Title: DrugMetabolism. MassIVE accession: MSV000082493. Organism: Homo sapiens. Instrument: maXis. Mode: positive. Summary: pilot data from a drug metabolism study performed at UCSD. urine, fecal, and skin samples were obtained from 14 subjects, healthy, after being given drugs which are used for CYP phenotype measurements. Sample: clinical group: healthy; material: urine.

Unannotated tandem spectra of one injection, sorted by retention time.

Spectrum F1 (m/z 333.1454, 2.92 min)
	149.057 [100]
	150.095 [9]
	151.097 [12]
	159.027 [6]
	182.056 [18]
	201.130 [8]
	203.141 [8]
	264.100 [6]
	273.148 [10]
	283.125 [8]
	300.136 [6]
	300.160 [16]
	301.213 [7]
	316.111 [6]
	331.130 [76]
	331.211 [13]
	331.254 [6]
	333.146 [60]

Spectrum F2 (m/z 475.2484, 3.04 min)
	130.085 [3]
	151.101 [4]
	164.035 [8]
	175.038 [5]
	215.144 [3]
	233.163 [3]
	239.127 [3]
	253.143 [10]
	298.076 [4]
	301.121 [4]
	315.132 [4]
	345.209 [3]
	346.211 [3]
	354.973 [3]
	397.030 [3]
	463.061 [4]
	473.176 [4]
	475.247 [100]

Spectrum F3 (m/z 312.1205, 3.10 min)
	79.049 [5]
	85.024 [24]
	93.067 [7]
	107.038 [6]
	137.090 [5]
	149.058 [20]
	149.096 [11]
	150.097 [7]
	157.046 [6]
	167.103 [7]
	251.123 [6]
	253.057 [4]
	253.139 [4]
	261.166 [4]
	271.082 [4]
	293.119 [7]
	310.203 [56]
	312.119 [100]

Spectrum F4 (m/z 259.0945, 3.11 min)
	113.061 [9]
	119.083 [7]
	121.062 [8]
	132.049 [6]
	149.058 [30]
	151.123 [6]
	169.119 [7]
	186.061 [6]
	188.081 [10]
	194.969 [6]
	199.129 [8]
	227.202 [8]
	229.115 [6]
	234.874 [7]
	240.164 [7]
	257.065 [6]
	257.249 [6]
	259.093 [100]

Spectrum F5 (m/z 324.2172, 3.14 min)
	85.023 [4]
	107.080 [2]
	119.083 [13]
	121.074 [2]
	121.098 [28]
	135.114 [4]
	144.101 [3]
	160.041 [2]
	171.059 [2]
	181.123 [2]
	201.058 [2]
	207.102 [2]
	220.178 [2]
	221.101 [2]
	227.141 [2]
	265.140 [5]
	287.221 [3]
	324.217 [100]

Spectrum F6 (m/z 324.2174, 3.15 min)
	85.024 [2]
	103.033 [3]
	117.065 [1]
	119.083 [15]
	121.096 [6]
	122.101 [2]
	125.093 [2]
	126.972 [1]
	145.097 [4]
	171.065 [3]
	187.058 [1]
	243.119 [1]
	260.131 [1]
	265.107 [1]
	299.140 [1]
	308.172 [1]
	322.203 [3]
	324.216 [100]

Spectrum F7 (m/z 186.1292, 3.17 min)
	77.000 [3]
	89.041 [3]
	99.055 [5]
	107.047 [4]
	112.046 [3]
	121.976 [4]
	127.091 [17]
	127.972 [2]
	135.079 [3]
	145.100 [17]
	146.057 [6]
	151.076 [3]
	163.113 [100]
	164.114 [6]
	165.118 [4]
	181.124 [33]
	182.127 [7]
	186.130 [10]

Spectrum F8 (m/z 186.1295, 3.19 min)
	89.037 [4]
	93.033 [3]
	95.017 [3]
	107.088 [3]
	127.090 [32]
	128.070 [3]
	128.948 [4]
	135.091 [3]
	145.078 [3]
	145.101 [15]
	146.108 [4]
	163.114 [100]
	164.118 [9]
	181.124 [30]
	181.949 [3]
	182.127 [7]
	182.189 [3]
	186.131 [33]

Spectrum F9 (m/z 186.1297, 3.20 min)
	75.020 [8]
	77.003 [3]
	79.014 [2]
	79.047 [2]
	89.035 [4]
	95.012 [3]
	107.048 [3]
	113.023 [5]
	127.090 [22]
	129.075 [3]
	142.119 [3]
	145.002 [3]
	145.102 [33]
	146.105 [6]
	163.113 [100]
	164.112 [7]
	181.124 [37]
	186.132 [16]

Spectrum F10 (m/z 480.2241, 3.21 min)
	160.951 [3]
	173.106 [4]
	174.108 [4]
	195.157 [6]
	201.091 [3]
	269.201 [4]
	302.144 [4]
	302.173 [11]
	303.155 [4]
	304.190 [100]
	305.193 [17]
	339.021 [5]
	395.304 [3]
	402.249 [4]
	405.665 [3]
	442.116 [3]
	464.289 [4]
	477.256 [11]

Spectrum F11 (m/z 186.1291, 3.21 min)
	75.022 [7]
	76.996 [4]
	89.038 [2]
	94.033 [2]
	101.041 [2]
	107.048 [5]
	127.092 [8]
	135.080 [4]
	140.106 [2]
	145.102 [13]
	163.114 [100]
	164.127 [3]
	167.142 [2]
	180.876 [2]
	181.125 [26]
	181.196 [3]
	182.125 [9]
	186.130 [12]

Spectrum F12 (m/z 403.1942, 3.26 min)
	144.064 [6]
	145.042 [7]
	145.094 [6]
	187.103 [6]
	195.176 [7]
	199.022 [20]
	219.087 [7]
	227.162 [45]
	251.047 [6]
	263.166 [8]
	267.264 [8]
	285.943 [8]
	326.196 [8]
	359.242 [8]
	366.258 [9]
	370.994 [8]
	401.335 [15]
	403.195 [100]

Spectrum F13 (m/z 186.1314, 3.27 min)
	75.020 [5]
	101.038 [2]
	127.091 [19]
	145.101 [16]
	146.096 [2]
	163.113 [100]
	164.116 [5]
	165.116 [2]
	181.124 [24]
	182.129 [2]
	186.128 [24]

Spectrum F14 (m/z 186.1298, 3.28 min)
	75.021 [9]
	79.018 [4]
	93.033 [3]
	121.063 [3]
	127.089 [9]
	145.102 [24]
	146.105 [2]
	161.099 [2]
	163.113 [100]
	164.113 [6]
	181.123 [34]
	181.190 [3]
	182.122 [5]
	186.131 [11]

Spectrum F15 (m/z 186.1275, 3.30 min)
	75.023 [3]
	95.011 [3]
	99.055 [3]
	127.092 [14]
	128.091 [4]
	145.100 [13]
	146.059 [3]
	162.998 [2]
	163.112 [100]
	163.938 [3]
	164.115 [7]
	174.210 [2]
	181.123 [24]
	186.130 [15]

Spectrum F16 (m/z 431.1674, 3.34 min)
	117.994 [5]
	139.145 [5]
	162.108 [11]
	190.152 [6]
	190.168 [6]
	255.138 [100]
	257.157 [19]
	287.072 [10]
	289.168 [9]
	321.175 [6]
	348.971 [5]
	350.339 [7]
	354.189 [11]
	372.157 [10]
	375.185 [6]
	381.465 [8]
	404.915 [6]
	431.167 [96]

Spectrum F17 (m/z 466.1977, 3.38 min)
	211.084 [8]
	217.195 [7]
	224.882 [10]
	235.119 [7]
	252.088 [14]
	255.222 [11]
	285.129 [9]
	291.118 [20]
	297.104 [7]
	323.073 [7]
	331.128 [15]
	333.122 [10]
	343.131 [13]
	373.165 [8]
	386.137 [8]
	463.228 [11]
	464.187 [7]
	466.196 [100]

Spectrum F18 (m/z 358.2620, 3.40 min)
	95.084 [5]
	97.021 [4]
	137.130 [10]
	155.141 [18]
	163.072 [16]
	201.164 [7]
	209.111 [7]
	217.029 [5]
	235.168 [5]
	259.204 [4]
	281.091 [4]
	284.129 [4]
	299.089 [4]
	299.132 [5]
	348.176 [8]
	355.225 [5]
	356.245 [7]
	358.262 [100]

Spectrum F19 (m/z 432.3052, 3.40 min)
	83.045 [6]
	107.080 [6]
	151.025 [9]
	158.079 [6]
	159.118 [8]
	199.021 [6]
	221.192 [6]
	257.152 [100]
	309.996 [8]
	332.235 [7]
	339.212 [7]
	345.158 [7]
	412.274 [11]
	413.212 [11]
	414.304 [24]
	421.043 [7]
	425.026 [8]
	430.191 [6]

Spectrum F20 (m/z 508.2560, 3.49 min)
	162.107 [7]
	186.905 [9]
	194.215 [7]
	322.204 [6]
	332.225 [100]
	333.204 [7]
	334.242 [8]
	351.037 [10]
	364.905 [6]
	389.024 [8]
	395.931 [11]
	398.848 [7]
	399.074 [8]
	402.117 [7]
	407.060 [10]
	420.003 [10]
	449.053 [9]
	470.230 [7]

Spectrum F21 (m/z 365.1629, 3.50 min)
	161.129 [100]
	162.133 [26]
	173.133 [12]
	201.130 [20]
	204.148 [12]
	207.144 [11]
	230.863 [10]
	238.968 [15]
	244.969 [11]
	253.052 [12]
	284.934 [12]
	300.182 [12]
	301.168 [12]
	305.128 [11]
	306.999 [12]
	319.165 [11]
	320.000 [11]
	356.867 [12]

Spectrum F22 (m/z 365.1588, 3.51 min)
	132.015 [11]
	149.023 [11]
	161.132 [100]
	162.131 [18]
	165.008 [9]
	203.043 [11]
	227.142 [11]
	228.997 [12]
	243.097 [12]
	266.100 [12]
	270.119 [10]
	277.150 [10]
	290.026 [11]
	301.144 [10]
	307.175 [11]
	309.180 [14]
	320.004 [11]
	341.948 [10]

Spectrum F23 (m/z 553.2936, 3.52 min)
	85.022 [2]
	130.082 [4]
	143.080 [2]
	201.166 [5]
	221.120 [2]
	229.167 [2]
	247.173 [2]
	274.119 [2]
	331.193 [8]
	332.204 [5]
	392.862 [2]
	449.122 [2]
	493.522 [3]
	526.020 [3]
	529.190 [2]
	550.625 [3]
	551.339 [3]
	553.295 [100]

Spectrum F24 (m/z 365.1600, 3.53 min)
	99.111 [35]
	149.019 [62]
	150.028 [32]
	155.086 [32]
	161.127 [100]
	183.044 [29]
	185.134 [38]
	194.118 [29]
	209.065 [31]
	229.122 [32]
	293.064 [44]
	305.084 [40]
	320.050 [50]
	325.224 [32]
	335.662 [58]
	343.119 [33]
	361.093 [33]
	363.131 [33]

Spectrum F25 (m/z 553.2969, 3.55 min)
	83.016 [3]
	99.981 [2]
	121.095 [3]
	130.077 [2]
	132.088 [3]
	144.103 [2]
	208.074 [4]
	257.913 [4]
	321.264 [3]
	325.254 [4]
	331.183 [7]
	343.271 [2]
	376.239 [6]
	426.813 [3]
	450.206 [3]
	463.016 [2]
	551.628 [3]
	553.296 [100]

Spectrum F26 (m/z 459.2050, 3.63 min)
	103.053 [11]
	119.080 [8]
	120.085 [4]
	121.098 [100]
	122.102 [5]
	132.088 [5]
	135.113 [4]
	145.106 [4]
	157.037 [4]
	163.073 [6]
	163.112 [17]
	164.109 [5]
	171.082 [7]
	182.128 [4]
	199.152 [15]
	217.160 [4]
	247.152 [9]
	265.159 [9]

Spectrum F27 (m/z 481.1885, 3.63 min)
	162.104 [6]
	163.110 [6]
	201.159 [4]
	217.020 [7]
	291.126 [5]
	305.154 [54]
	306.153 [13]
	334.913 [4]
	336.807 [6]
	337.245 [4]
	351.013 [4]
	410.809 [4]
	421.182 [5]
	435.033 [5]
	442.835 [5]
	443.033 [4]
	481.187 [100]

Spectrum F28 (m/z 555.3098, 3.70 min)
	83.014 [2]
	85.022 [2]
	123.117 [2]
	144.097 [2]
	183.067 [2]
	203.179 [3]
	259.157 [2]
	333.213 [2]
	379.266 [2]
	393.306 [2]
	394.301 [2]
	448.044 [1]
	457.841 [2]
	495.208 [2]
	495.574 [2]
	496.126 [1]
	553.128 [2]
	555.311 [100]

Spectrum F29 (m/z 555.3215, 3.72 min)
	130.088 [100]
	133.099 [42]
	174.996 [43]
	212.974 [40]
	221.139 [49]
	248.910 [47]
	252.025 [43]
	285.259 [38]
	287.014 [38]
	296.912 [77]
	314.878 [53]
	392.288 [38]
	435.137 [68]
	489.134 [45]
	495.193 [47]
	528.979 [38]
	530.003 [49]
	535.169 [40]

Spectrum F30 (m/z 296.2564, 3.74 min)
	168.103 [11]
	182.028 [6]
	183.097 [10]
	187.051 [7]
	201.164 [7]
	214.914 [6]
	221.194 [7]
	226.938 [10]
	236.996 [5]
	296.254 [100]

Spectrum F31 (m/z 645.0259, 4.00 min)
	278.072 [94]
	285.031 [58]
	390.461 [68]
	408.023 [68]
	439.523 [58]
	450.318 [68]
	462.842 [61]
	463.015 [71]
	479.065 [71]
	501.177 [65]
	543.026 [68]
	565.097 [61]
	567.020 [100]
	579.981 [58]
	586.417 [87]
	627.258 [81]
	629.035 [74]
	643.463 [65]

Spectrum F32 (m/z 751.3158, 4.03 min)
	366.250 [6]
	437.195 [100]
	438.200 [30]
	438.292 [6]
	495.004 [7]
	497.092 [8]
	536.031 [9]
	588.656 [6]
	590.944 [10]
	593.932 [11]
	598.773 [9]
	613.819 [6]
	639.360 [8]
	646.917 [7]
	668.999 [7]
	696.100 [10]
	715.744 [9]
	727.059 [13]

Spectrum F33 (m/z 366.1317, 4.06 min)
	149.054 [79]
	159.016 [76]
	177.087 [100]
	186.105 [83]
	233.057 [72]
	238.908 [86]
	243.043 [69]
	262.925 [59]
	269.032 [97]
	274.845 [76]
	289.042 [72]
	305.136 [86]
	310.174 [93]
	349.204 [59]
	352.818 [55]

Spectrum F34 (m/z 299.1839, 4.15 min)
	95.083 [5]
	113.096 [6]
	128.994 [5]
	175.000 [6]
	256.092 [6]
	261.161 [6]
	261.220 [5]
	283.163 [4]
	286.033 [7]
	299.184 [100]

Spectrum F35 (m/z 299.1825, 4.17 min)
	97.097 [4]
	157.084 [4]
	162.998 [7]
	169.153 [5]
	173.151 [5]
	189.166 [4]
	242.935 [5]
	253.174 [4]
	253.258 [3]
	283.182 [5]
	297.233 [7]
	299.182 [100]

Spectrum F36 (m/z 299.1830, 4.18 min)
	186.036 [4]
	253.158 [4]
	267.164 [6]
	280.146 [7]
	297.138 [3]
	297.242 [4]
	299.182 [100]

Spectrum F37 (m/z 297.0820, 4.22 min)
	105.052 [15]
	167.070 [17]
	167.999 [19]
	178.941 [27]
	191.007 [27]
	199.072 [18]
	207.031 [39]
	225.044 [67]
	230.956 [24]
	248.059 [16]
	253.174 [16]
	263.102 [20]
	265.027 [37]
	266.015 [16]
	266.999 [18]
	281.054 [100]
	282.025 [19]
	283.029 [70]

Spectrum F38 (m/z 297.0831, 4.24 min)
	83.082 [15]
	167.061 [17]
	195.115 [20]
	219.193 [15]
	225.047 [43]
	227.017 [16]
	237.147 [28]
	248.997 [22]
	254.960 [18]
	257.105 [18]
	264.209 [23]
	267.988 [20]
	277.222 [23]
	279.134 [16]
	281.050 [100]
	282.055 [21]
	283.030 [45]
	284.032 [16]

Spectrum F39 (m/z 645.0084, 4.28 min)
	134.974 [59]
	154.932 [49]
	207.102 [66]
	291.080 [49]
	337.109 [95]
	350.847 [59]
	430.310 [46]
	492.836 [46]
	497.386 [73]
	526.815 [56]
	528.999 [61]
	572.146 [49]
	574.979 [49]
	596.968 [49]
	624.400 [63]
	625.417 [51]
	643.384 [46]
	645.018 [100]

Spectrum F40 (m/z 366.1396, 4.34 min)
	101.056 [17]
	170.921 [14]
	173.013 [21]
	193.085 [13]
	203.063 [25]
	258.864 [14]
	285.067 [17]
	296.938 [14]
	307.259 [14]
	309.165 [23]
	315.078 [24]
	323.208 [14]
	366.138 [100]

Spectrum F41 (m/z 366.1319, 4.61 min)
	134.922 [55]
	149.015 [58]
	214.985 [58]
	243.108 [97]
	246.902 [55]
	297.875 [58]
	303.074 [79]
	308.260 [100]

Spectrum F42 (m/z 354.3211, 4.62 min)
	75.036 [7]
	77.000 [16]
	95.012 [6]
	97.092 [7]
	99.060 [10]
	113.075 [9]
	117.049 [6]
	127.150 [6]
	131.089 [7]
	145.101 [7]
	153.177 [6]
	181.125 [8]
	296.283 [8]
	313.292 [33]
	314.295 [6]
	331.304 [100]
	332.303 [19]
	354.321 [30]

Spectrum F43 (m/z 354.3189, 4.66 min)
	80.994 [7]
	113.090 [12]
	117.069 [12]
	127.090 [7]
	135.079 [9]
	147.081 [14]
	161.961 [7]
	186.062 [8]
	208.810 [8]
	244.893 [9]
	252.131 [8]
	268.161 [8]
	289.864 [7]
	313.180 [8]
	313.293 [22]
	321.035 [8]
	331.304 [100]
	332.303 [12]

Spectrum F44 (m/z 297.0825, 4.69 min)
	75.020 [68]
	123.037 [40]
	131.088 [100]
	175.103 [34]
	179.176 [36]
	186.218 [53]
	222.192 [38]
	225.042 [36]
	232.993 [64]
	239.242 [36]
	247.212 [64]
	256.980 [47]
	265.016 [89]
	267.004 [64]
	281.044 [64]
	283.031 [72]
	295.219 [51]

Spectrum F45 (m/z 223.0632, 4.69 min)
	132.965 [48]
	149.020 [40]
	153.957 [46]
	164.919 [56]
	175.953 [46]
	180.978 [69]
	207.033 [100]
	208.039 [38]

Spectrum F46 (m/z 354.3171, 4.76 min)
	75.022 [9]
	76.021 [9]
	85.094 [8]
	95.014 [16]
	99.057 [8]
	147.083 [22]
	149.096 [7]
	204.964 [7]
	234.845 [6]
	309.186 [8]
	313.291 [49]
	314.268 [8]
	314.293 [12]
	331.308 [100]
	332.291 [21]
	333.292 [7]
	350.322 [8]
	354.313 [45]

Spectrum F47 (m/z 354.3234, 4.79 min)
	75.026 [8]
	76.999 [13]
	111.059 [8]
	117.070 [10]
	129.066 [16]
	139.109 [8]
	149.104 [18]
	216.164 [10]
	295.279 [12]
	313.292 [38]
	314.294 [9]
	316.142 [8]
	329.285 [12]
	331.299 [100]
	332.311 [12]
	349.315 [10]
	352.186 [11]
	354.322 [29]

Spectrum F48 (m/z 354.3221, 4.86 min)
	77.000 [26]
	79.013 [15]
	93.035 [8]
	95.012 [10]
	98.103 [10]
	111.050 [9]
	131.093 [14]
	132.092 [13]
	135.075 [10]
	147.085 [10]
	285.267 [9]
	295.288 [12]
	313.288 [24]
	314.291 [26]
	329.290 [11]
	331.303 [91]
	332.310 [33]
	354.319 [100]

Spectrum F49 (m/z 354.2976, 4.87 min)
	75.020 [12]
	76.999 [16]
	95.011 [16]
	113.072 [7]
	116.052 [6]
	131.083 [20]
	147.078 [7]
	148.075 [6]
	199.151 [6]
	295.280 [9]
	304.204 [6]
	313.288 [29]
	314.292 [7]
	329.294 [6]
	331.304 [100]
	332.308 [27]
	349.315 [10]
	351.331 [8]

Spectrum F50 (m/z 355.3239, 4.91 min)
	77.001 [9]
	79.014 [6]
	80.012 [5]
	107.050 [7]
	113.078 [16]
	117.069 [9]
	131.081 [9]
	145.116 [8]
	164.921 [6]
	185.062 [6]
	295.285 [8]
	313.293 [34]
	314.297 [8]
	331.303 [100]
	332.303 [23]
	349.312 [12]
	353.289 [5]
	355.319 [22]

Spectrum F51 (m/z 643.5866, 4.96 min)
	135.116 [20]
	155.001 [29]
	337.112 [11]
	339.171 [11]
	351.209 [11]
	387.205 [13]
	389.308 [16]
	391.302 [22]
	407.303 [38]
	408.304 [11]
	430.953 [11]
	435.027 [19]
	456.186 [16]
	592.192 [14]
	595.510 [13]
	618.453 [13]
	639.474 [13]
	643.585 [100]

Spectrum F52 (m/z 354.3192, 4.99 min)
	75.021 [12]
	76.996 [13]
	79.011 [7]
	107.047 [9]
	117.066 [10]
	121.065 [12]
	131.081 [19]
	147.081 [14]
	174.134 [7]
	295.285 [7]
	313.289 [43]
	314.298 [11]
	331.301 [100]
	332.301 [33]
	333.308 [10]
	349.308 [12]
	350.311 [13]
	354.318 [66]

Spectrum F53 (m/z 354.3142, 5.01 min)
	99.062 [15]
	103.050 [11]
	112.055 [9]
	113.079 [11]
	131.084 [17]
	136.086 [8]
	147.084 [15]
	148.083 [9]
	296.267 [11]
	303.268 [10]
	313.293 [63]
	314.296 [15]
	331.306 [100]
	332.305 [46]
	333.309 [8]
	349.279 [8]
	349.310 [21]
	354.314 [44]

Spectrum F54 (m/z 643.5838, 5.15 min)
	121.008 [14]
	152.992 [12]
	165.126 [6]
	203.089 [6]
	229.121 [8]
	247.120 [7]
	254.099 [10]
	328.937 [10]
	344.173 [6]
	367.292 [7]
	374.308 [7]
	391.301 [8]
	392.317 [12]
	407.288 [18]
	560.964 [6]
	617.791 [7]
	640.553 [7]
	643.590 [100]

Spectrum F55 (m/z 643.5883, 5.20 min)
	137.006 [7]
	154.001 [9]
	155.019 [10]
	172.009 [6]
	236.994 [7]
	251.162 [8]
	308.214 [10]
	343.160 [6]
	385.292 [9]
	388.948 [8]
	391.313 [29]
	391.349 [17]
	407.303 [36]
	408.313 [16]
	444.747 [6]
	625.586 [10]
	641.825 [8]
	643.589 [100]

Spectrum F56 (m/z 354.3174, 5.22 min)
	76.998 [5]
	93.030 [3]
	95.012 [7]
	113.077 [4]
	117.070 [9]
	127.088 [3]
	131.053 [3]
	131.086 [10]
	140.006 [4]
	257.233 [3]
	313.292 [29]
	314.303 [6]
	331.305 [100]
	332.306 [31]
	338.351 [4]
	340.082 [4]
	349.319 [16]
	354.318 [86]

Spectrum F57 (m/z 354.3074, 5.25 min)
	75.022 [6]
	76.993 [8]
	79.017 [7]
	85.098 [10]
	97.095 [6]
	99.059 [8]
	111.114 [8]
	117.070 [10]
	131.086 [29]
	193.083 [5]
	261.224 [7]
	271.249 [6]
	293.285 [7]
	297.073 [6]
	313.288 [43]
	314.292 [11]
	331.302 [100]
	332.305 [19]

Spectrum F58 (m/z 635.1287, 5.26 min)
	185.056 [7]
	222.968 [10]
	225.042 [8]
	300.050 [10]
	305.253 [7]
	310.916 [7]
	317.000 [7]
	337.104 [10]
	442.034 [8]
	457.065 [8]
	502.604 [7]
	560.617 [10]
	579.372 [7]
	633.160 [13]
	633.280 [11]
	633.452 [40]
	633.507 [10]
	635.128 [100]

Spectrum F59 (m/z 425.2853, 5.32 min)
	180.988 [8]
	193.136 [9]
	203.128 [6]
	226.957 [6]
	276.971 [7]
	305.177 [5]
	363.737 [6]
	365.180 [10]
	376.896 [6]
	379.953 [6]
	387.242 [5]
	401.787 [6]
	406.329 [6]
	423.236 [8]
	425.291 [100]

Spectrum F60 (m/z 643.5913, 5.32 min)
	137.005 [15]
	171.012 [13]
	209.076 [10]
	271.153 [8]
	285.128 [8]
	293.090 [10]
	293.164 [8]
	338.110 [10]
	348.989 [7]
	361.088 [7]
	391.310 [17]
	392.307 [10]
	393.310 [9]
	425.016 [7]
	471.571 [7]
	588.535 [8]
	634.598 [8]
	643.589 [100]

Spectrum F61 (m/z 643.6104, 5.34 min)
	155.000 [24]
	159.023 [17]
	190.082 [15]
	197.066 [15]
	211.137 [19]
	271.217 [15]
	353.293 [21]
	354.864 [19]
	390.288 [16]
	391.306 [100]
	392.313 [38]
	493.226 [17]
	527.242 [17]
	543.628 [21]
	551.168 [22]
	583.341 [18]
	626.589 [29]
	641.269 [16]

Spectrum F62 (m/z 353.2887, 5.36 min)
	75.021 [9]
	78.010 [4]
	95.015 [9]
	117.069 [10]
	125.129 [6]
	131.088 [6]
	147.079 [6]
	149.100 [6]
	295.281 [10]
	313.290 [28]
	314.296 [9]
	331.239 [5]
	331.304 [100]
	332.312 [10]
	340.760 [6]
	349.311 [16]
	350.339 [4]
	353.286 [6]

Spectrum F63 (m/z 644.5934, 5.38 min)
	137.001 [27]
	324.681 [33]
	365.132 [33]
	376.145 [30]
	389.267 [36]
	391.302 [95]
	391.347 [43]
	413.255 [22]
	447.403 [33]
	479.903 [26]
	576.989 [22]
	585.616 [25]
	587.592 [22]
	603.234 [23]
	607.145 [22]
	641.123 [25]
	642.294 [22]
	644.585 [100]

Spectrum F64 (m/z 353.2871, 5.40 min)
	75.021 [5]
	77.001 [10]
	113.065 [4]
	118.071 [6]
	131.081 [4]
	135.080 [4]
	149.096 [4]
	227.182 [4]
	246.243 [4]
	286.269 [4]
	295.283 [11]
	313.294 [24]
	314.309 [4]
	331.302 [100]
	332.307 [13]
	333.294 [6]
	349.311 [6]
	353.291 [9]

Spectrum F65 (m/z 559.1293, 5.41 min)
	168.053 [5]
	223.063 [11]
	225.056 [6]
	226.045 [5]
	249.947 [6]
	269.995 [5]
	280.839 [6]
	285.006 [5]
	301.285 [5]
	350.309 [5]
	357.083 [5]
	372.099 [6]
	373.102 [21]
	401.255 [5]
	500.170 [5]
	525.418 [6]
	556.182 [5]
	559.131 [100]

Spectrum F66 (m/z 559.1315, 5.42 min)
	223.064 [5]
	224.067 [2]
	225.044 [2]
	225.067 [2]
	285.013 [1]
	287.016 [2]
	297.082 [2]
	299.072 [2]
	355.069 [2]
	356.078 [2]
	357.064 [4]
	358.067 [2]
	371.100 [2]
	372.104 [4]
	373.101 [11]
	374.105 [2]
	375.100 [1]
	559.132 [100]

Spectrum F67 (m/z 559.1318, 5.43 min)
	223.063 [6]
	224.062 [3]
	225.057 [5]
	226.058 [1]
	227.029 [1]
	285.006 [1]
	299.064 [3]
	301.059 [3]
	355.075 [2]
	356.071 [3]
	357.068 [8]
	358.073 [1]
	371.099 [4]
	372.104 [4]
	373.103 [9]
	374.099 [4]
	375.108 [1]
	559.133 [100]

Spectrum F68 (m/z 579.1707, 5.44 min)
	147.073 [11]
	167.052 [30]
	206.161 [10]
	225.041 [14]
	281.050 [19]
	299.063 [100]
	300.061 [51]
	301.060 [12]
	344.974 [23]
	345.983 [11]
	359.028 [13]
	415.040 [43]
	416.043 [10]
	503.109 [54]
	504.107 [22]
	505.109 [21]
	519.132 [36]
	577.118 [19]

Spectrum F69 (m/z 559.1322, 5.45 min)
	223.065 [6]
	227.046 [3]
	268.964 [2]
	285.038 [2]
	286.011 [3]
	299.079 [5]
	341.017 [2]
	355.053 [3]
	356.074 [6]
	357.072 [10]
	358.073 [2]
	371.099 [2]
	372.093 [3]
	373.099 [12]
	374.091 [3]
	557.099 [2]
	557.386 [2]
	559.131 [100]

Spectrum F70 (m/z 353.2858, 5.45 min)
	77.000 [14]
	83.080 [5]
	117.067 [4]
	131.087 [14]
	147.076 [15]
	148.081 [5]
	149.055 [7]
	149.100 [7]
	165.091 [8]
	285.219 [4]
	295.283 [15]
	313.288 [15]
	314.285 [6]
	331.302 [100]
	332.305 [16]
	333.302 [10]
	351.178 [6]
	351.326 [6]

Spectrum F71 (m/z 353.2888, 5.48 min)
	83.080 [9]
	85.095 [11]
	107.049 [7]
	117.071 [12]
	131.086 [18]
	135.082 [13]
	147.078 [16]
	283.238 [8]
	302.259 [7]
	307.270 [12]
	313.293 [42]
	331.304 [100]
	331.412 [7]
	332.307 [13]
	333.309 [8]
	349.308 [17]
	351.258 [7]
	353.284 [12]

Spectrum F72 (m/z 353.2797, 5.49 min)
	77.000 [16]
	79.016 [7]
	101.037 [6]
	117.072 [22]
	131.088 [14]
	135.078 [9]
	145.103 [12]
	147.098 [6]
	155.888 [6]
	295.278 [8]
	296.285 [7]
	309.096 [6]
	313.290 [42]
	331.304 [100]
	332.310 [19]
	349.304 [6]
	351.252 [9]
	353.284 [10]

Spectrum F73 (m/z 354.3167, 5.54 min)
	76.999 [20]
	117.074 [8]
	118.069 [6]
	132.088 [6]
	135.079 [6]
	145.096 [6]
	147.079 [8]
	153.166 [7]
	245.220 [8]
	295.274 [8]
	296.279 [6]
	313.295 [38]
	314.298 [6]
	331.303 [100]
	332.310 [51]
	333.302 [6]
	349.318 [10]
	354.320 [77]

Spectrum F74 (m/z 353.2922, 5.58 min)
	77.000 [10]
	89.036 [6]
	95.012 [16]
	99.059 [13]
	117.070 [11]
	121.063 [6]
	129.076 [6]
	131.086 [12]
	147.068 [7]
	167.174 [9]
	196.221 [7]
	255.212 [6]
	285.229 [6]
	285.264 [6]
	295.281 [10]
	313.296 [33]
	331.300 [100]
	332.304 [19]
